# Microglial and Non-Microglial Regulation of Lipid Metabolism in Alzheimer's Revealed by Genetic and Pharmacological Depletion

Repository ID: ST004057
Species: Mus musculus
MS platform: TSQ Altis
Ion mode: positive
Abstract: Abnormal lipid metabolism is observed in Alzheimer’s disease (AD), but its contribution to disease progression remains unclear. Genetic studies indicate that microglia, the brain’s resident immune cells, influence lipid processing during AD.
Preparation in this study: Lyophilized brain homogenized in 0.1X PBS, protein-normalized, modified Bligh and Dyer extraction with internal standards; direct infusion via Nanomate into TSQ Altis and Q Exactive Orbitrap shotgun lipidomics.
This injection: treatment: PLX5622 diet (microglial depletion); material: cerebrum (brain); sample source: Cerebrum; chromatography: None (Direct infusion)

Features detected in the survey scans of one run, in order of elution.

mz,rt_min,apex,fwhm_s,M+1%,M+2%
991.3,0.41,2.8e5,34,-,-
861.2,0.41,2.3e5,7,-,-
604.9,0.41,2.1e5,6,-,-
640.6,0.41,2.1e5,24,-,-
614.8,0.41,2.0e5,17,-,-
965.1,0.41,1.8e5,12,-,-
899.3,0.43,4.4e5,6,-,-
677.7,0.43,3.3e5,9,-,-
661.5,0.43,3.3e5,23,-,-
864.8,0.43,3.0e5,14,-,-
863.8,0.43,2.6e5,11,-,-
967.1,0.43,2.6e5,19,-,-
620.9,0.43,2.6e5,9,-,-
939.4,0.43,2.4e5,20,-,-
909.5,0.43,2.3e5,25,-,-
993.8,0.43,2.2e5,26,-,-
907.1,0.43,2.2e5,7,-,-
934.6,0.43,2.2e5,6,-,-
644.7,0.43,2.2e5,11,-,-
973.4,0.43,2.2e5,25,-,-
921.3,0.43,2.1e5,13,-,-
958.2,0.43,2.1e5,20,-,-
665.7,0.43,2.0e5,6,-,-
959.4,0.43,2.0e5,26,-,-
986.4,0.43,1.9e5,5,-,-
706.2,0.43,1.8e5,6,-,-
642.0,0.43,1.7e5,11,-,-
691.2,0.44,5.4e5,10,-,-
663.5,0.44,2.7e5,44,-,-
948.3,0.44,2.4e5,5,-,-
862.8,0.44,2.3e5,7,-,-
872.2,0.44,2.1e5,14,-,-
616.2,0.44,2.0e5,8,-,-
639.8,0.44,1.9e5,21,-,-
844.4,0.45,4.0e5,9,-,-
721.0,0.45,3.1e5,16,-,-
975.7,0.45,2.6e5,14,-,-
931.7,0.45,2.6e5,31,-,-
869.1,0.45,2.4e5,17,-,-
945.7,0.45,2.3e5,26,-,-
882.2,0.45,2.3e5,38,-,-
656.6,0.45,2.2e5,49,-,-
746.3,0.47,7.5e5,9,-,-
887.8,0.47,2.8e5,30,-,-
942.4,0.47,2.3e5,5,-,-
928.7,0.47,2.1e5,47,-,-
688.4,0.48,2.7e5,10,-,-
923.8,0.48,2.2e5,16,-,-
606.9,0.48,1.7e5,6,-,-
896.0,0.49,2.5e5,18,-,-
870.3,0.49,2.4e5,9,-,-
904.1,0.49,2.1e5,17,-,-
951.2,0.49,2.1e5,11,-,-
666.1,0.49,1.2e5,4,-,-
651.4,0.51,4.5e5,48,-,-
897.4,0.51,3.4e5,25,-,-
687.1,0.51,3.2e5,13,-,-
613.4,0.51,2.6e5,27,-,-
605.8,0.51,2.0e5,6,-,-
976.2,0.51,1.9e5,22,-,-
999.1,0.51,1.8e5,5,-,-
945.4,0.51,1.8e5,9,-,-
670.9,0.51,1.7e5,6,-,-
930.4,0.51,1.6e5,6,-,-
632.5,0.52,4.0e5,22,-,-
880.6,0.52,3.1e5,13,-,-
983.4,0.52,2.3e5,26,-,-
969.4,0.52,2.2e5,28,-,-
982.1,0.52,2.0e5,8,-,-
629.5,0.53,4.1e5,66,-,-
690.5,0.53,3.8e5,14,-,-
940.5,0.53,2.3e5,19,-,-
907.5,0.53,2.1e5,22,-,-
876.5,0.55,2.7e5,9,-,-
715.0,0.55,2.6e5,8,-,-
934.8,0.55,2.6e5,15,-,-
981.5,0.55,2.3e5,19,-,-
978.0,0.55,1.9e5,32,-,-
625.8,0.55,1.3e5,14,-,-
663.7,0.56,2.2e5,17,-,-
714.1,0.56,2.2e5,5,-,-
927.3,0.56,2.1e5,6,-,-
936.1,0.56,2.0e5,10,-,-
868.4,0.56,1.8e5,6,-,-
891.8,0.57,2.6e5,18,-,-
912.9,0.57,2.4e5,4,-,-
947.1,0.57,2.2e5,15,-,-
662.7,0.57,2.1e5,6,-,-
642.8,0.57,1.7e5,6,-,-
933.0,0.57,1.7e5,7,-,-
638.9,0.57,1.6e5,11,-,-
909.2,0.57,1.5e5,6,-,-
657.0,0.57,1.5e5,6,-,-
637.8,0.57,1.4e5,3,-,-
650.0,0.57,1.3e5,6,-,-
980.7,0.59,2.4e5,22,-,-
990.2,0.59,2.2e5,8,-,-
968.5,0.59,2.2e5,15,-,-
921.1,0.59,1.6e5,6,-,-
867.6,0.60,3.8e5,14,-,-
